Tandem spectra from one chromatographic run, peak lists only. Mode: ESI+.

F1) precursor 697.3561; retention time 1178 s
129.1008 (11), 219.0897 (7), 331.9909 (7), 462.7711 (6), 524.8577 (5), 546.7588 (7), 564.3007 (5), 584.1595 (8), 585.5682 (7), 598.6788 (7), 636.1806 (7), 649.0240 (7), 652.1612 (9), 654.7199 (6), 655.0788 (6), 695.2962 (5), 697.3612 (100)

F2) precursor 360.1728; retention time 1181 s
183.9509 (9), 194.9117 (8), 262.9186 (12), 272.9271 (12), 281.8951 (8), 284.8650 (12), 290.9004 (12), 297.3564 (11), 299.9010 (27), 320.8903 (18), 327.8813 (10), 329.0303 (8), 329.2215 (8), 329.8850 (15), 330.8840 (12), 334.2039 (8), 338.9237 (8), 340.2169 (8), 340.8864 (8), 357.6561 (11), 358.1335 (8), 360.1763 (100)

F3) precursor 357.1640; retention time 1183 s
151.0578 (16), 189.0425 (15), 194.9101 (17), 204.0852 (14), 206.1174 (33), 233.0667 (32), 270.9099 (13), 281.8935 (22), 298.8838 (17), 299.8943 (13), 308.8988 (17), 313.1353 (18), 319.8836 (13), 327.8879 (16), 328.8980 (13), 330.9045 (19), 337.8796 (22), 338.8599 (23), 340.8734 (32), 351.2066 (13), 355.1596 (14), 357.1674 (100)

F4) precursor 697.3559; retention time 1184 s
129.1046 (1), 144.1202 (1), 183.1532 (1), 200.1392 (1), 352.0858 (1), 379.0963 (1), 401.6832 (1), 450.6859 (1), 517.7844 (1), 523.2322 (1), 534.4333 (1), 620.8420 (1), 635.3915 (1), 687.1268 (1), 697.3618 (100)

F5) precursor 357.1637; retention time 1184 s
129.0665 (8), 151.0750 (9), 189.0405 (10), 189.0927 (10), 206.1169 (32), 207.1190 (8), 253.7977 (8), 253.9022 (8), 262.9098 (8), 290.8989 (9), 296.1455 (10), 299.9085 (8), 313.1489 (12), 314.8928 (8), 320.8735 (17), 324.2363 (8), 329.8921 (11), 335.1637 (25), 336.9117 (8), 337.4020 (7), 347.8607 (8), 357.1650 (100)

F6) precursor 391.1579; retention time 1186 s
189.0453 (7), 208.1869 (6), 233.0698 (11), 251.0761 (7), 277.0916 (12), 294.9303 (7), 306.3401 (7), 306.8894 (7), 308.9345 (7), 318.8818 (7), 322.8205 (7), 329.8854 (9), 350.8650 (8), 357.0916 (9), 360.6777 (10), 360.8707 (11), 368.1570 (100), 368.6566 (23), 368.8768 (9), 369.6598 (9), 370.1456 (7), 373.9021 (6)

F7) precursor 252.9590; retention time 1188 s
66.0961 (9), 164.9283 (8), 170.9285 (15), 172.9654 (20), 198.9302 (29), 212.9218 (11), 214.9159 (15), 215.9128 (8), 216.9435 (39), 220.9298 (8), 223.9401 (9), 225.9731 (9), 227.9589 (9), 230.9291 (20), 231.9303 (8), 232.9305 (11), 234.9482 (100), 235.9521 (22), 239.9390 (15), 240.9382 (11), 250.9423 (9), 252.9621 (33)

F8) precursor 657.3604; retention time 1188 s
274.0888 (4), 442.0635 (6), 468.8210 (5), 513.7357 (5), 526.2301 (6), 558.3626 (6), 561.2650 (5), 566.2642 (6), 597.0888 (6), 648.8344 (5), 653.3596 (5), 655.0021 (6), 655.3389 (5), 655.8289 (4), 657.3616 (100)

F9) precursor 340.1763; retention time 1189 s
155.0716 (4), 196.0815 (5), 210.1223 (4), 245.7421 (5), 251.8509 (5), 260.9126 (6), 267.1974 (5), 269.9080 (5), 278.9051 (5), 290.8947 (12), 292.8945 (5), 296.9159 (5), 306.9010 (5), 308.3796 (4), 319.8913 (6), 322.8781 (5), 323.1282 (5), 326.7838 (5), 329.8891 (4), 337.1816 (4), 338.1519 (7), 340.1786 (100)

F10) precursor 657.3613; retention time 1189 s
486.4656 (2), 487.8259 (2), 504.2979 (2), 508.8802 (2), 554.8726 (2), 555.8307 (3), 556.0909 (2), 566.7408 (2), 571.4231 (2), 578.2395 (2), 579.4257 (3), 655.2549 (2), 655.3425 (1), 657.3687 (100)

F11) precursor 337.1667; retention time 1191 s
163.0273 (16), 174.0739 (17), 218.0957 (10), 233.0689 (18), 245.8735 (11), 251.9043 (10), 258.8955 (35), 267.1094 (10), 275.8985 (10), 276.9047 (50), 277.9047 (17), 280.0253 (11), 290.9055 (18), 294.9161 (40), 296.9197 (16), 299.9193 (18), 300.9191 (18), 312.9309 (36), 315.1454 (16), 317.9328 (14), 327.1826 (11), 337.1703 (100)

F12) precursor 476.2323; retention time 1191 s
252.9119 (70), 320.8951 (74), 344.8419 (82), 347.8759 (64), 370.8483 (79), 386.8545 (74), 388.1521 (65), 399.9841 (66), 400.8394 (70), 406.8484 (64), 412.2237 (65), 417.3499 (100), 424.8588 (66), 431.1333 (78), 433.2185 (66), 436.3671 (79), 439.8293 (74), 454.2312 (64), 454.8068 (67), 455.2266 (69), 460.8414 (65), 474.2100 (86)

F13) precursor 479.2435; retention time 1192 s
110.1013 (4), 129.1029 (4), 136.0779 (5), 147.0447 (5), 284.1461 (3), 344.7942 (4), 347.9282 (4), 359.3084 (3), 390.8953 (4), 396.9088 (4), 404.8622 (3), 424.1649 (4), 428.8309 (5), 433.3286 (4), 439.2171 (3), 450.3155 (4), 454.2124 (5), 476.2347 (20), 476.7399 (16), 477.2349 (5), 477.7425 (4), 479.2452 (100)

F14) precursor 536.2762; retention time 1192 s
104.0510 (33), 120.0779 (18), 130.0658 (12), 206.0981 (24), 233.1653 (10), 248.1649 (10), 251.1233 (84), 252.1210 (21), 279.1155 (51), 282.1402 (16), 330.1685 (14), 349.1924 (13), 392.2073 (17), 397.2281 (12), 428.2495 (16), 446.2620 (34), 454.8142 (17), 470.7670 (10), 479.2379 (10), 519.2932 (12), 527.7774 (13), 536.2794 (100)

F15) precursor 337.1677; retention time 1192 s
183.0702 (10), 196.0849 (10), 207.0484 (13), 215.0268 (11), 233.0658 (17), 233.9350 (11), 258.8974 (17), 276.9031 (59), 277.0942 (28), 281.8966 (18), 294.9167 (39), 295.8823 (11), 295.9162 (14), 296.9197 (11), 299.9317 (16), 306.9158 (18), 312.9304 (17), 314.9325 (12), 317.9324 (29), 323.9221 (11), 335.1480 (18), 337.1698 (100)

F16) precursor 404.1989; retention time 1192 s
211.1091 (9), 268.0105 (9), 282.8969 (8), 304.3394 (10), 312.8928 (11), 335.8780 (9), 344.3646 (8), 345.3836 (10), 347.2091 (9), 348.1632 (11), 354.8789 (8), 356.1505 (19), 358.1382 (8), 360.1757 (9), 366.8712 (8), 370.8870 (9), 371.3610 (9), 380.8662 (10), 382.1566 (19), 382.6505 (18), 402.1958 (10), 404.2031 (100)

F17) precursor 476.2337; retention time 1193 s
96.0991 (56), 216.1449 (64), 251.1142 (51), 288.1752 (52), 288.9182 (52), 362.8596 (53), 388.1839 (58), 392.3235 (50), 392.8482 (55), 397.8799 (70), 400.2827 (52), 410.8200 (48), 415.7961 (75), 418.0817 (50), 422.8638 (48), 424.8285 (100), 434.8302 (49), 439.8298 (54), 454.2271 (72), 456.1777 (48), 460.8837 (50), 474.3009 (50)

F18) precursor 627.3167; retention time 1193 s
189.0717 (7), 278.1191 (6), 292.1171 (6), 336.7056 (5), 360.3681 (5), 437.8140 (5), 445.0740 (7), 471.1439 (5), 506.8346 (6), 520.1407 (5), 533.0704 (6), 546.7815 (7), 551.8028 (5), 555.7205 (6), 569.3180 (4), 574.9883 (5), 576.6915 (6), 578.7681 (4), 589.8138 (5), 603.8116 (8), 624.3308 (5), 627.3191 (100)

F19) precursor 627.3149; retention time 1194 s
129.1027 (4), 136.0755 (2), 169.1554 (2), 216.1043 (2), 286.0870 (2), 371.1487 (2), 377.1588 (2), 385.0454 (2), 421.1859 (2), 421.7410 (2), 450.7172 (2), 457.1005 (2), 495.1876 (2), 496.3740 (2), 536.7452 (2), 540.0945 (2), 540.7184 (2), 569.3115 (12), 570.3165 (4), 571.3302 (2), 584.6838 (2), 627.3192 (100)

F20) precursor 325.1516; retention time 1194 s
175.9084 (65), 177.0097 (66), 245.8899 (86), 260.9335 (59), 262.1135 (64), 263.9073 (89), 266.9022 (60), 272.8840 (65), 281.2450 (57), 282.9191 (69), 285.2819 (77), 286.9372 (54), 290.8968 (100), 295.9153 (68), 296.9097 (55), 299.8963 (51), 300.9037 (90), 307.9194 (58), 308.8963 (62), 316.2150 (58), 322.9286 (71), 323.1531 (64)

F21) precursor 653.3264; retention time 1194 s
229.1002 (55), 292.1047 (55), 386.8304 (68), 388.9135 (62), 437.7316 (63), 530.3252 (61), 534.8170 (66), 557.7371 (43), 557.8028 (53), 570.8063 (63), 581.7549 (100), 593.7421 (61), 594.6048 (80), 599.7596 (62), 610.7011 (61), 625.7485 (61), 628.7773 (51), 635.3716 (51), 643.2865 (65), 649.3071 (45), 650.2930 (100), 651.3323 (73)

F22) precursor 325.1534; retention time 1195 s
143.0749 (3), 147.9239 (3), 159.0430 (3), 209.8893 (3), 241.1238 (3), 242.2024 (4), 245.9003 (5), 263.9033 (7), 270.8796 (3), 271.1328 (3), 272.9352 (3), 287.2383 (3), 288.9001 (5), 290.9041 (7), 291.8905 (3), 294.9253 (4), 299.8950 (5), 300.9063 (5), 302.9334 (4), 322.1467 (3), 322.8894 (3), 325.1540 (100)

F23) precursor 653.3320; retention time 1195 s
221.1222 (8), 270.1087 (5), 387.2842 (9), 405.4673 (7), 441.6880 (7), 458.4618 (8), 472.1249 (8), 518.8068 (5), 525.0913 (7), 545.6069 (7), 556.8001 (8), 560.7546 (5), 584.2224 (7), 620.3096 (7), 638.7111 (7), 641.3114 (8), 650.3002 (21), 651.5794 (9), 651.7881 (5), 653.3333 (100)

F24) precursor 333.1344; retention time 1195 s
189.0496 (14), 232.9149 (13), 233.0710 (12), 245.8735 (12), 251.0818 (15), 258.8954 (15), 269.9132 (13), 272.8781 (17), 276.9089 (46), 288.8951 (16), 290.8996 (15), 294.9198 (23), 299.9312 (18), 303.1016 (13), 312.9272 (19), 315.9004 (12), 316.1266 (13), 317.9298 (22), 318.9283 (15), 321.6723 (12), 323.7975 (21), 333.1371 (100)

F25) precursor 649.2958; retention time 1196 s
237.1200 (13), 380.4441 (12), 399.1506 (11), 405.8316 (11), 431.7499 (11), 453.4269 (13), 463.3661 (12), 488.1386 (12), 488.3319 (11), 500.3153 (12), 513.1642 (12), 540.1054 (11), 548.0152 (11), 563.2364 (11), 568.5287 (12), 574.7224 (12), 580.8011 (13), 601.2551 (14), 611.7334 (14), 626.7985 (11), 644.7886 (13), 649.2968 (100)

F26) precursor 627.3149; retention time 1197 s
518.2133 (1), 525.2938 (1), 569.3152 (11), 570.3183 (3), 571.3096 (1), 627.3212 (100)

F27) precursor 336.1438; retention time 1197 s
168.1948 (7), 205.0862 (8), 244.8706 (8), 258.9010 (11), 276.9035 (38), 277.0970 (7), 281.9022 (7), 283.8986 (10), 289.9300 (8), 290.8878 (15), 294.9181 (22), 299.9158 (14), 307.7729 (9), 311.1023 (8), 312.9313 (29), 312.9848 (10), 313.9404 (9), 317.9319 (13), 330.9486 (7), 333.1393 (29), 334.1340 (20), 336.1454 (100)

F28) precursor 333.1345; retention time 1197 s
161.0451 (5), 226.8918 (5), 233.0714 (11), 234.0714 (5), 254.8935 (7), 264.8857 (5), 276.9027 (8), 277.0851 (7), 286.9028 (8), 294.2282 (5), 294.9178 (14), 299.9099 (9), 303.1130 (6), 303.3765 (7), 312.9297 (5), 316.2185 (6), 316.9189 (6), 317.9402 (8), 321.1257 (5), 330.8799 (5), 331.1295 (6), 333.1385 (100)

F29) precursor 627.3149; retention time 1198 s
569.3173 (10), 570.3190 (3), 571.3193 (1), 627.3217 (100)

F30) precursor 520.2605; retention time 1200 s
141.1100 (20), 233.0632 (22), 304.1381 (21), 320.8914 (20), 357.8666 (19), 408.1735 (22), 411.8369 (19), 424.1324 (20), 429.4802 (19), 438.8031 (20), 439.8217 (19), 445.8170 (19), 447.4893 (21), 474.7545 (22), 480.4793 (27), 493.2070 (19), 496.2937 (19), 499.2657 (25), 505.1290 (21), 507.4968 (37), 518.2544 (20), 520.2653 (100)

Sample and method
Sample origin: Homo sapiens
Instrument: maXis
Study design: Metabolomics of human cystic fibrosis lung tissue samples analysed by mass spectrometry.
Material: lung tissue
Method: maXis instrument
Clinical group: cystic fibrosis
Study: CysticFibrosis LungTissue
Repository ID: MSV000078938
